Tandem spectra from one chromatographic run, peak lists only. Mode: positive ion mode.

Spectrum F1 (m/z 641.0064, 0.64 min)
ProductMz = 135.000; 186.076; 234.014; 276.892; 318.931; 340.046; 348.734; 383.468; 426.926; 435.975; 439.125; 480.844; 499.857; 537.020; 601.902; 602.018; 639.257; 641.012
Abundance = 0.218; 0.318; 0.291; 0.209; 0.209; 0.227; 0.291; 0.200; 0.282; 0.200; 0.227; 0.291; 0.327; 0.218; 0.227; 0.354; 0.200; 1.000

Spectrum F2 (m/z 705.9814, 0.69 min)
ProductMz = 254.924; 289.927; 300.935; 367.973; 397.986; 433.139; 486.965; 489.888; 490.415; 549.084; 602.020; 603.108; 643.865; 644.011; 644.853; 645.013; 667.482; 705.987
Abundance = 0.042; 0.049; 0.053; 0.046; 0.042; 0.044; 0.071; 0.079; 0.073; 0.049; 0.125; 0.049; 0.113; 1.000; 0.057; 0.204; 0.053; 0.271

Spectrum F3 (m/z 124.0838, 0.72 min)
ProductMz = 79.055; 83.061; 84.962; 107.063; 109.033; 119.018; 124.087
Abundance = 0.106; 0.103; 0.142; 0.132; 0.113; 0.063; 1.000

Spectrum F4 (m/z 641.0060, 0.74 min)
ProductMz = 107.049; 265.824; 268.922; 271.960; 293.003; 334.857; 342.704; 392.088; 424.028; 439.977; 448.470; 459.941; 493.879; 518.342; 561.660; 582.033; 602.016; 640.997
Abundance = 0.219; 0.228; 0.202; 0.193; 0.211; 0.184; 0.202; 0.237; 0.246; 0.307; 0.193; 0.237; 0.211; 0.281; 0.211; 0.263; 0.614; 1.000

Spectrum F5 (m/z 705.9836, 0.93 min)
ProductMz = 311.948; 393.965; 432.416; 446.314; 455.993; 456.982; 479.154; 517.996; 538.007; 543.202; 561.864; 565.066; 602.033; 644.011; 645.012; 645.537; 646.016; 685.990
Abundance = 0.051; 0.064; 0.055; 0.055; 0.076; 0.055; 0.059; 0.053; 0.095; 0.064; 0.061; 0.064; 0.193; 1.000; 0.089; 0.068; 0.076; 0.066

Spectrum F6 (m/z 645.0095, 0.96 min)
ProductMz = 114.970; 205.013; 243.042; 290.988; 292.049; 321.008; 358.875; 409.949; 417.800; 419.995; 424.951; 519.051; 585.411; 602.022; 617.945; 619.076; 622.024; 645.011
Abundance = 0.124; 0.114; 0.135; 0.130; 0.109; 0.114; 0.155; 0.130; 0.181; 0.109; 0.130; 0.119; 0.124; 0.223; 0.161; 0.114; 0.218; 1.000

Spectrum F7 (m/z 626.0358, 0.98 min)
ProductMz = 212.915; 243.942; 245.938; 246.921; 247.934; 265.944; 267.944; 269.938; 287.945; 289.945; 351.961; 393.970; 477.988; 540.003; 541.008; 622.031; 623.032; 624.032
Abundance = 0.028; 0.038; 0.067; 0.040; 0.032; 0.026; 0.023; 0.030; 0.032; 0.031; 0.023; 0.028; 0.027; 0.034; 0.060; 0.242; 1.000; 0.180

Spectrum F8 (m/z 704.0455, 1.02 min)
ProductMz = 197.011; 222.970; 258.052; 263.887; 333.080; 412.081; 459.063; 482.913; 518.008; 560.892; 579.917; 602.031; 610.951; 641.419; 644.012; 645.020; 664.730; 667.534
Abundance = 0.047; 0.101; 0.063; 0.047; 0.045; 0.059; 0.051; 0.065; 0.045; 0.053; 0.053; 0.053; 0.065; 0.057; 1.000; 0.081; 0.045; 0.047

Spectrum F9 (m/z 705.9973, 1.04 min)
ProductMz = 84.958; 161.012; 176.939; 205.041; 285.987; 289.978; 339.193; 415.451; 474.189; 505.584; 558.736; 586.950; 602.031; 641.985; 643.893; 644.010; 645.005; 703.983
Abundance = 0.050; 0.038; 0.038; 0.053; 0.042; 0.057; 0.040; 0.058; 0.058; 0.050; 0.080; 0.043; 0.120; 0.058; 0.055; 1.000; 0.140; 0.043

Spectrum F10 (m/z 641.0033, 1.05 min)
ProductMz = 125.992; 253.930; 273.960; 318.997; 329.970; 408.495; 459.538; 505.445; 517.995; 562.024; 582.019; 583.017; 602.036; 602.109; 603.026; 617.955; 623.027; 641.012
Abundance = 0.333; 0.333; 0.322; 0.369; 0.369; 0.381; 0.298; 0.393; 0.440; 0.393; 0.619; 0.357; 1.000; 0.298; 0.393; 0.571; 0.393; 0.714

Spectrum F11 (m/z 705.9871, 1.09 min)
ProductMz = 285.774; 360.986; 387.961; 388.038; 394.014; 404.841; 457.976; 478.804; 540.013; 564.427; 602.020; 622.017; 643.241; 643.401; 644.009; 644.953; 645.020; 685.965
Abundance = 0.055; 0.057; 0.050; 0.066; 0.053; 0.050; 0.064; 0.050; 0.055; 0.094; 0.117; 0.085; 0.064; 0.069; 1.000; 0.076; 0.108; 0.071

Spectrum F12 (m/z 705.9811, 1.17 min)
ProductMz = 83.063; 86.908; 198.940; 215.057; 340.968; 389.243; 415.947; 446.816; 582.016; 602.031; 602.099; 622.031; 644.013; 644.995; 646.010; 678.020; 685.968; 705.990
Abundance = 0.055; 0.062; 0.055; 0.062; 0.069; 0.067; 0.065; 0.062; 0.079; 0.177; 0.062; 0.199; 1.000; 0.096; 0.124; 0.086; 0.115; 0.258

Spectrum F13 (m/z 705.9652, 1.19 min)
ProductMz = 244.917; 280.892; 328.911; 371.962; 391.935; 391.981; 421.342; 521.944; 563.168; 571.630; 582.010; 602.025; 616.245; 622.030; 643.888; 644.009; 645.010; 705.974
Abundance = 0.065; 0.062; 0.071; 0.093; 0.059; 0.161; 0.068; 0.068; 0.065; 0.065; 0.087; 0.167; 0.074; 0.115; 0.062; 1.000; 0.232; 0.622

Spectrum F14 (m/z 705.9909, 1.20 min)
ProductMz = 243.942; 304.069; 409.245; 438.504; 443.462; 455.984; 506.781; 506.899; 549.117; 602.021; 602.951; 622.021; 641.536; 643.808; 644.008; 644.417; 645.025; 705.981
Abundance = 0.079; 0.045; 0.058; 0.054; 0.041; 0.045; 0.049; 0.094; 0.058; 0.133; 0.047; 0.058; 0.043; 0.043; 1.000; 0.051; 0.193; 0.290

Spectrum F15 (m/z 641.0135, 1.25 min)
ProductMz = 167.998; 203.103; 225.984; 226.128; 294.998; 301.002; 331.933; 350.932; 362.316; 363.889; 374.996; 378.985; 503.142; 540.031; 571.967; 602.017; 603.003; 641.004
Abundance = 0.197; 0.220; 0.174; 0.212; 0.182; 0.167; 0.151; 0.151; 0.159; 0.189; 0.174; 0.167; 0.151; 0.159; 0.151; 0.492; 0.333; 1.000

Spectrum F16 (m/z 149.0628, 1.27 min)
ProductMz = 97.992; 105.000; 105.033; 108.058; 108.959; 124.014; 125.028; 130.007; 130.083; 131.048; 131.083; 132.004; 138.974; 146.033; 149.060
Abundance = 0.054; 0.050; 0.187; 0.046; 0.039; 0.045; 0.054; 0.045; 0.030; 0.046; 0.045; 0.111; 0.030; 0.069; 1.000

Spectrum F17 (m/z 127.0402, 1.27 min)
ProductMz = 84.960; 108.895; 109.092; 116.973; 120.982; 127.039
Abundance = 0.315; 0.034; 0.036; 0.051; 0.084; 1.000

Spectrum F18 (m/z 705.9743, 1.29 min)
ProductMz = 333.031; 413.974; 420.988; 435.974; 457.370; 533.879; 559.857; 571.857; 572.784; 582.016; 585.016; 602.017; 629.036; 644.014; 645.012; 646.042; 663.093; 705.984
Abundance = 0.070; 0.060; 0.067; 0.067; 0.091; 0.058; 0.062; 0.077; 0.072; 0.084; 0.065; 0.247; 0.077; 1.000; 0.175; 0.070; 0.074; 0.341

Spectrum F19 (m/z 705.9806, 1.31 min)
ProductMz = 84.956; 211.107; 217.144; 228.970; 290.968; 331.956; 337.100; 393.940; 460.530; 466.320; 509.883; 596.143; 601.939; 602.024; 622.033; 644.015; 645.018; 705.982
Abundance = 0.045; 0.043; 0.054; 0.055; 0.041; 0.055; 0.047; 0.047; 0.064; 0.043; 0.059; 0.048; 0.057; 0.097; 0.081; 1.000; 0.124; 0.357

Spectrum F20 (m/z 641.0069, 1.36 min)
ProductMz = 129.939; 179.009; 205.047; 229.052; 317.208; 370.911; 435.978; 466.825; 477.226; 503.895; 561.536; 561.999; 565.268; 579.247; 588.499; 602.028; 603.024; 641.001
Abundance = 0.264; 0.174; 0.174; 0.146; 0.174; 0.153; 0.146; 0.160; 0.146; 0.132; 0.174; 0.160; 0.160; 0.139; 0.153; 0.299; 0.236; 1.000

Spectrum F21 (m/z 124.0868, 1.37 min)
ProductMz = 101.008; 107.049; 124.087
Abundance = 0.076; 0.070; 1.000

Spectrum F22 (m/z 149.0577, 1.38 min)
ProductMz = 84.956; 106.039; 107.025; 115.974; 126.041; 131.069; 132.003; 149.061
Abundance = 0.056; 0.059; 0.089; 0.074; 0.092; 0.066; 0.089; 1.000

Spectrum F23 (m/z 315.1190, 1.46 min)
ProductMz = 105.035; 112.991; 115.036; 135.082; 149.059; 150.065; 153.025; 160.003; 167.030; 209.025; 227.058; 228.016; 247.091; 288.979; 297.136; 297.207; 303.180; 313.197
Abundance = 0.104; 0.041; 0.043; 0.043; 1.000; 0.128; 0.041; 0.046; 0.055; 0.053; 0.036; 0.036; 0.060; 0.053; 0.055; 0.055; 0.037; 0.037

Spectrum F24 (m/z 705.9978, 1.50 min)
ProductMz = 88.111; 253.040; 434.908; 455.375; 472.909; 521.977; 526.919; 599.400; 602.019; 603.018; 632.871; 637.976; 641.493; 644.008; 645.016; 646.307; 685.968; 706.006
Abundance = 0.071; 0.052; 0.057; 0.078; 0.050; 0.043; 0.043; 0.044; 0.119; 0.052; 0.044; 0.048; 0.046; 1.000; 0.176; 0.046; 0.068; 0.071

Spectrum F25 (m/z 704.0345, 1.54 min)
ProductMz = 198.900; 255.065; 337.103; 344.887; 364.882; 444.886; 477.984; 535.746; 536.120; 562.009; 602.021; 602.086; 622.027; 643.949; 644.012; 645.020; 685.945; 701.226
Abundance = 0.076; 0.087; 0.062; 0.079; 0.062; 0.062; 0.129; 0.062; 0.062; 0.090; 0.107; 0.076; 0.222; 0.177; 1.000; 0.155; 0.079; 0.084

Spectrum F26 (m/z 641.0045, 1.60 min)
ProductMz = 219.930; 233.043; 233.913; 317.109; 332.987; 333.949; 401.405; 416.497; 501.981; 502.492; 503.879; 505.716; 507.957; 547.482; 582.012; 593.812; 602.033; 641.003
Abundance = 0.170; 0.145; 0.132; 0.157; 0.138; 0.151; 0.239; 0.151; 0.138; 0.176; 0.170; 0.182; 0.182; 0.182; 0.346; 0.214; 0.729; 1.000

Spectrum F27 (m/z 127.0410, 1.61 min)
ProductMz = 84.959; 102.950; 102.972; 120.978; 123.013; 127.040
Abundance = 0.313; 0.078; 0.144; 0.066; 0.056; 1.000

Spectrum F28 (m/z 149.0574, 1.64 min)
ProductMz = 105.032; 116.006; 121.071; 130.052; 147.026; 149.059
Abundance = 0.192; 0.093; 0.040; 0.106; 0.042; 1.000

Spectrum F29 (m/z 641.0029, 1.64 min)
ProductMz = 191.958; 212.911; 225.085; 272.982; 296.939; 316.946; 321.045; 331.217; 340.945; 344.975; 399.042; 411.053; 561.029; 602.027; 603.026; 604.024; 637.970; 641.007
Abundance = 0.205; 0.205; 0.205; 0.159; 0.159; 0.235; 0.189; 0.220; 0.258; 0.220; 0.182; 0.235; 0.167; 0.477; 0.295; 0.220; 0.250; 1.000

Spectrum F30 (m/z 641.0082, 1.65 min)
ProductMz = 104.103; 258.822; 272.937; 332.199; 349.415; 367.946; 395.976; 434.829; 473.025; 485.001; 491.050; 520.963; 540.005; 570.969; 582.032; 602.026; 622.027; 641.004
Abundance = 0.182; 0.235; 0.212; 0.242; 0.295; 0.205; 0.212; 0.189; 0.205; 0.182; 0.174; 0.189; 0.174; 0.182; 0.242; 0.727; 0.311; 1.000

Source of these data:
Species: Homo sapiens
Mass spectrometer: impact
Method: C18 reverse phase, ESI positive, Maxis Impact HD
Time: day 24
Clinical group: healthy
Material: feces
Extract: ethanol-water (9:1)
Study: Malawi Legume Study
MassIVE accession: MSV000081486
